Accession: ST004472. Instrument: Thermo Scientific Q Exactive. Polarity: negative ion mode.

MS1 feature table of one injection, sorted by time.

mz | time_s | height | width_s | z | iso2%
699.578 | 153 | 4.3e4 | 6 | - | -
445.084 | 154 | 3.1e5 | 10 | 1 | 20
701.557 | 154 | 2.2e5 | 6 | 1 | -
221.082 | 154 | 1.6e5 | 5 | - | -
585.328 | 154 | 1.2e5 | 6 | 1 | -
238.943 | 154 | 1.0e5 | 5 | - | -
253.123 | 154 | 7.8e4 | 5 | - | -
598.130 | 154 | 7.0e4 | 7 | 1 | -
305.023 | 154 | 6.8e4 | 6 | - | -
235.181 | 154 | 5.4e4 | 16 | - | -
669.175 | 154 | 4.9e4 | 5 | - | -
163.061 | 155 | 6.8e4 | 8 | - | -
239.023 | 155 | 6.4e4 | 9 | - | -
190.948 | 155 | 5.8e4 | 4 | - | -
505.105 | 155 | 5.5e4 | 6 | - | -
435.288 | 155 | 4.5e4 | 4 | - | -
188.951 | 155 | 7.6e4 | 5 | - | -
655.421 | 156 | 1.9e5 | 8 | 1 | -
637.173 | 156 | 1.2e5 | 6 | 1 | -
595.541 | 156 | 1.1e5 | 5 | - | -
748.147 | 156 | 7.1e4 | 7 | 1 | 46
390.240 | 156 | 5.5e4 | 6 | - | -
623.573 | 156 | 5.3e4 | 5 | - | -
537.147 | 156 | 4.9e4 | 6 | - | -
120.045 | 156 | 4.9e4 | 7 | - | -
407.257 | 156 | 4.5e4 | 5 | - | -
715.443 | 156 | 4.4e4 | 3 | - | -
824.144 | 156 | 4.1e4 | 5 | 1 | -
443.247 | 156 | 4.2e5 | 7 | 1 | 9
250.145 | 156 | 3.4e5 | 7 | 1 | -
205.253 | 156 | 1.5e5 | 4 | - | -
165.108 | 156 | 1.4e5 | 5 | - | -
207.166 | 156 | 1.0e5 | 2 | - | -
750.126 | 156 | 6.0e4 | 5 | 1 | 34
168.030 | 156 | 5.5e4 | 12 | - | -
524.111 | 156 | 5.2e4 | 7 | - | -
706.635 | 156 | 4.9e4 | 8 | - | -
510.059 | 156 | 4.7e4 | 7 | - | -
291.196 | 157 | 3.0e5 | 6 | 1 | -
311.201 | 157 | 2.0e5 | 8 | 1 | -
185.154 | 157 | 1.7e5 | 6 | - | -
505.176 | 157 | 1.1e5 | 6 | 1 | -
674.128 | 157 | 8.4e4 | 6 | 1 | 34
387.061 | 157 | 4.7e4 | 8 | - | -
95.010 | 157 | 4.4e4 | 14 | - | -
357.068 | 158 | 2.5e5 | 7 | 1 | 15
188.035 | 158 | 8.4e4 | 10 | - | -
450.060 | 158 | 7.1e4 | 8 | - | -
150.013 | 158 | 5.3e4 | 16 | - | -
301.119 | 158 | 4.2e4 | 4 | - | -
283.080 | 158 | 2.2e5 | 8 | 1 | -
357.013 | 158 | 7.5e4 | 8 | - | -
401.087 | 158 | 6.4e4 | 5 | - | -
160.061 | 158 | 6.2e4 | 7 | - | -
142.051 | 158 | 5.9e4 | 6 | - | -
676.108 | 158 | 4.6e4 | 4 | - | -
450.092 | 159 | 6.7e4 | 5 | - | -
167.043 | 159 | 4.7e4 | 8 | - | -
74.990 | 159 | 3.5e5 | 3 | - | -
501.415 | 159 | 2.0e5 | 6 | - | -
299.259 | 159 | 1.7e5 | 7 | 1 | -
247.170 | 159 | 1.0e5 | 5 | - | -
600.109 | 159 | 7.5e4 | 6 | 1 | -
200.119 | 159 | 6.0e4 | 100 | - | -
156.005 | 159 | 5.0e4 | 83 | - | -
225.062 | 160 | 3.3e5 | 15 | - | -
242.176 | 160 | 2.2e5 | 5 | - | -
252.884 | 160 | 2.0e5 | 3 | - | -
336.327 | 160 | 1.7e5 | 5 | 1 | -
140.919 | 160 | 1.6e5 | 5 | - | -
151.006 | 160 | 1.2e5 | 13 | - | -
96.977 | 160 | 1.2e5 | 30 | - | -
526.090 | 160 | 9.0e4 | 3 | - | -
581.049 | 160 | 8.1e4 | 4 | 1 | -
349.055 | 160 | 7.2e4 | 2 | - | -
226.007 | 160 | 7.0e4 | 6 | - | -
436.040 | 160 | 6.2e4 | 3 | - | -
316.057 | 160 | 6.1e4 | 6 | - | -
523.061 | 160 | 5.9e4 | 3 | - | -
394.332 | 160 | 5.7e4 | 3 | - | -
424.379 | 160 | 5.3e4 | 5 | - | -
215.119 | 160 | 5.3e4 | 3 | - | -
376.074 | 160 | 4.9e4 | 3 | - | -
227.004 | 160 | 4.8e4 | 9 | - | -
653.168 | 160 | 4.4e4 | 5 | - | -
423.073 | 160 | 4.4e4 | 4 | - | -
387.097 | 161 | 3.8e5 | 12 | 1 | 30
225.007 | 161 | 3.7e5 | 8 | - | -
241.039 | 161 | 3.6e5 | 6 | - | -
473.384 | 161 | 3.6e5 | 6 | 1 | -
150.009 | 161 | 2.1e5 | 14 | - | -
93.001 | 161 | 1.9e5 | 5 | - | -
254.882 | 161 | 1.7e5 | 3 | - | -
142.917 | 161 | 1.5e5 | 4 | - | -
537.201 | 161 | 9.2e4 | 7 | - | -
237.044 | 161 | 8.5e4 | 5 | - | -
242.038 | 161 | 6.0e4 | 5 | - | -
178.051 | 161 | 4.9e4 | 6 | - | -
372.816 | 161 | 4.9e4 | 5 | - | -
687.130 | 161 | 4.8e4 | 4 | - | -
